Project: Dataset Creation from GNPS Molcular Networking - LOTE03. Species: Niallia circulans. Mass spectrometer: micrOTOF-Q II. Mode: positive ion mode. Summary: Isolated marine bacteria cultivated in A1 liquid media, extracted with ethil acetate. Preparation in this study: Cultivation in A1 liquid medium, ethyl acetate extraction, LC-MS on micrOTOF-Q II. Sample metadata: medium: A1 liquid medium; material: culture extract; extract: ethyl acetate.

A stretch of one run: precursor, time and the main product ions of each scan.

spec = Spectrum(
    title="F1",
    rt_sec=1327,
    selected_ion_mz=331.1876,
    peaks=[
    (95.0775,1),
    (97.0360,3),
    (99.0389,1),
    (105.0659,3),
    (106.0773,2),
    (107.1202,1),
    (111.0433,1),
    (120.1066,2),
    (120.8518,1),
    (121.0884,1),
    (122.0946,1),
    (124.0711,1),
    (136.0933,2),
    (149.0485,1),
    (180.0464,1),
    (251.1838,1),
    (261.2326,1),
    (262.1980,1),
    (272.2204,1),
    (277.2184,8),
    (278.2266,2),
    (279.2278,14),
    (280.2429,2),
    (295.2193,12),
    (296.2183,2),
    (297.2224,3),
    (298.2213,1),
    (298.3354,2),
    (301.1707,1),
    (309.1686,1),
    (312.2367,2),
    (312.3133,1),
    (315.2219,2),
    (329.1956,1),
    (329.2762,1),
    (331.1854,100)
]
)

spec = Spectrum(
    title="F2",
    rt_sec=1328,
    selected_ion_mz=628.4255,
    peaks=[
    (99.0779,2),
    (287.1526,1),
    (299.2608,2),
    (303.1213,2),
    (310.1892,2),
    (314.1422,1),
    (315.1858,2),
    (318.2305,3),
    (321.1971,2),
    (321.2829,2),
    (322.2454,3),
    (323.1711,1),
    (331.1854,21),
    (332.1792,5),
    (333.2174,3),
    (337.2402,5),
    (339.2206,2),
    (355.2656,4),
    (374.2188,2),
    (387.1620,2),
    (404.0730,2),
    (420.2871,2),
    (454.2925,1),
    (456.3265,2),
    (472.2769,3),
    (491.5961,2),
    (501.3197,1),
    (557.3986,2),
    (577.3357,2),
    (593.3766,2),
    (611.4097,2),
    (612.4423,2),
    (613.2572,2),
    (625.4457,3),
    (626.4421,3),
    (628.4163,100)
]
)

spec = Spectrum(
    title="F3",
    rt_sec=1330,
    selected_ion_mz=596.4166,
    peaks=[
    (105.0611,4),
    (107.0831,3),
    (331.1942,4),
    (337.2518,4),
    (338.2461,3),
    (355.2614,100),
    (356.2663,30),
    (357.2572,4),
    (373.2756,14),
    (374.2820,5),
    (543.3615,28),
    (544.3662,13),
    (561.3474,3)
]
)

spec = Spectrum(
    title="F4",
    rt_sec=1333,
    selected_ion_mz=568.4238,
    peaks=[
    (95.0772,2),
    (105.0624,4),
    (273.1779,3),
    (337.2564,2),
    (355.2620,100),
    (356.2603,26),
    (357.2693,3),
    (373.2738,20),
    (374.2747,5),
    (397.3120,2),
    (515.3625,4),
    (516.3572,2),
    (566.3399,3)
]
)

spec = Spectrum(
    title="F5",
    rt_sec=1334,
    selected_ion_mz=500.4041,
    peaks=[
    (103.0456,11),
    (105.0639,57),
    (121.0631,10),
    (262.1627,11),
    (277.2258,17),
    (279.1547,10),
    (282.2740,11),
    (291.2079,23),
    (293.2067,15),
    (295.1613,9),
    (297.2571,10),
    (299.2457,10),
    (309.1054,12),
    (313.2482,12),
    (315.1093,10),
    (342.2099,16),
    (351.1969,9),
    (356.3225,49),
    (367.2314,11),
    (381.0944,9),
    (397.2562,10),
    (417.2065,11),
    (427.2835,13),
    (433.1735,10),
    (437.2213,16),
    (437.3370,11),
    (439.2902,11),
    (444.3057,10),
    (454.3183,10),
    (455.3240,15),
    (456.3340,10),
    (469.1924,11),
    (482.3858,74),
    (483.3764,62),
    (498.2617,15),
    (500.3966,100)
]
)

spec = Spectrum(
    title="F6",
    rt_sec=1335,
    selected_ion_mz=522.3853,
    peaks=[
    (97.0042,20),
    (102.0462,13),
    (105.0613,23),
    (122.0950,28),
    (262.0956,15),
    (277.2053,15),
    (285.2149,16),
    (290.0520,14),
    (295.2231,16),
    (312.1159,15),
    (312.3420,13),
    (317.2064,57),
    (319.2279,25),
    (320.2379,15),
    (321.2812,19),
    (331.1854,61),
    (333.1869,17),
    (351.2405,13),
    (355.2502,47),
    (357.2814,15),
    (358.0849,22),
    (361.2315,12),
    (365.2245,16),
    (369.2482,15),
    (402.1454,13),
    (405.0680,15),
    (414.2902,100),
    (415.2848,22),
    (416.3501,12),
    (467.3416,15),
    (469.3127,24),
    (471.2524,15),
    (487.3088,24),
    (519.3636,14),
    (520.3235,24),
    (520.5571,13)
]
)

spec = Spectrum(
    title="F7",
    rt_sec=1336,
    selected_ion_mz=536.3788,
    peaks=[
    (105.0700,41),
    (133.0844,18),
    (279.1948,100),
    (280.1060,22),
    (281.1800,18),
    (290.9831,20),
    (296.1562,22),
    (298.3032,19),
    (309.2753,18),
    (324.2945,17),
    (329.2124,19),
    (331.1765,56),
    (333.1974,85),
    (335.2227,67),
    (357.2782,19),
    (358.2764,19),
    (371.2904,18),
    (377.2502,24),
    (380.2376,19),
    (401.2234,20),
    (405.2699,17),
    (428.2661,18),
    (429.3068,17),
    (437.2605,21),
    (439.3313,21),
    (443.2064,18),
    (467.3442,28),
    (485.3359,48),
    (486.3272,27),
    (494.3124,17),
    (499.3322,20),
    (499.5502,18),
    (501.2923,25),
    (521.3414,41),
    (533.3449,19),
    (534.2685,37)
]
)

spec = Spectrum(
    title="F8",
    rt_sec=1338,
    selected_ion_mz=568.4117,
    peaks=[
    (91.0509,4),
    (95.0783,7),
    (105.0687,9),
    (107.0407,4),
    (111.0311,4),
    (259.0916,4),
    (266.1117,5),
    (274.2004,4),
    (315.1818,6),
    (317.1399,6),
    (319.2444,5),
    (335.2354,5),
    (355.2589,100),
    (356.2689,24),
    (358.0876,5),
    (365.1566,5),
    (373.2732,11),
    (374.2835,4),
    (375.2751,4),
    (391.2755,6),
    (397.1884,6),
    (405.1887,4),
    (406.3255,4),
    (413.2543,4),
    (414.3130,5),
    (421.1984,4),
    (425.3308,4),
    (426.3110,7),
    (445.2544,4),
    (486.1414,4),
    (513.3493,7),
    (516.3447,5),
    (547.5162,4),
    (550.3173,4),
    (551.3687,5),
    (566.3934,10)
]
)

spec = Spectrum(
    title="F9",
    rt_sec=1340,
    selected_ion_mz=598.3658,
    peaks=[
    (121.1043,9),
    (269.1829,8),
    (279.1729,10),
    (281.1003,7),
    (290.1332,9),
    (295.2353,11),
    (309.1331,9),
    (313.1517,10),
    (313.2898,11),
    (331.1896,25),
    (335.2229,8),
    (337.2585,8),
    (339.2422,9),
    (353.1839,14),
    (355.2946,23),
    (356.2531,11),
    (357.2543,11),
    (367.2096,7),
    (383.2807,13),
    (391.2236,8),
    (400.2270,7),
    (401.2888,10),
    (414.2937,100),
    (415.2991,23),
    (416.3140,9),
    (450.2522,9),
    (465.2184,11),
    (543.3749,17),
    (562.2916,9),
    (577.3580,8),
    (580.3324,10),
    (582.3453,13),
    (583.4650,11),
    (595.4835,9),
    (596.3210,13),
    (596.5948,10)
]
)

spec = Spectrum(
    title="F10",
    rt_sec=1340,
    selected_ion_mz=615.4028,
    peaks=[
    (105.0654,8),
    (277.2103,4),
    (285.2368,5),
    (291.1790,10),
    (293.2140,4),
    (297.2279,5),
    (303.2035,6),
    (307.2163,4),
    (309.2063,6),
    (319.2129,7),
    (321.2835,6),
    (331.1878,19),
    (331.3036,5),
    (335.2088,5),
    (339.2613,6),
    (357.1902,4),
    (358.1821,6),
    (359.2280,9),
    (361.1093,5),
    (361.2136,5),
    (365.1141,4),
    (413.2610,7),
    (414.2995,100),
    (415.3033,25),
    (416.3138,7),
    (428.2773,4),
    (429.2988,8),
    (432.3120,13),
    (577.3458,4),
    (579.3713,4),
    (580.3608,7),
    (598.3618,5),
    (599.3885,5),
    (612.4329,5),
    (613.3408,5),
    (613.4654,7)
]
)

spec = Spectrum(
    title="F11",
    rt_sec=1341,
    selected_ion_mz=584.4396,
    peaks=[
    (105.0596,4),
    (176.0901,3),
    (277.2151,5),
    (279.1870,3),
    (292.1204,3),
    (311.2344,3),
    (312.0740,3),
    (313.2722,3),
    (314.2894,3),
    (317.2389,3),
    (329.2251,3),
    (331.1858,100),
    (332.1855,3),
    (339.2596,4),
    (344.1196,3),
    (349.1694,4),
    (395.2130,5),
    (397.3093,4),
    (399.3264,3),
    (413.2716,3),
    (414.2906,9),
    (415.3063,4),
    (429.2959,3),
    (431.3289,4),
    (435.2714,3),
    (440.2329,4),
    (441.3565,10),
    (442.3842,5),
    (504.3212,3),
    (513.3811,4),
    (523.3408,3),
    (530.3214,4),
    (531.3334,4),
    (547.3882,4),
    (568.3688,3),
    (582.3785,4)
]
)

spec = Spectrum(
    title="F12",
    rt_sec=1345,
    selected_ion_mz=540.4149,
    peaks=[
    (89.0506,19),
    (97.0677,25),
    (99.0785,23),
    (115.0791,26),
    (215.1688,21),
    (267.2150,18),
    (291.2039,21),
    (308.0999,23),
    (309.2391,18),
    (317.2298,22),
    (325.1330,23),
    (331.1963,98),
    (332.1875,62),
    (333.1926,24),
    (335.2035,71),
    (337.2131,24),
    (340.2506,30),
    (349.2685,26),
    (353.2455,18),
    (354.2566,23),
    (356.2831,20),
    (367.2940,100),
    (374.3856,18),
    (375.1530,22),
    (396.1926,19),
    (414.2920,21),
    (440.2060,17),
    (445.3093,19),
    (463.3490,18),
    (485.3235,39),
    (502.3318,38),
    (503.3365,40),
    (523.3810,92),
    (524.2495,19),
    (524.3870,47),
    (537.3144,45)
]
)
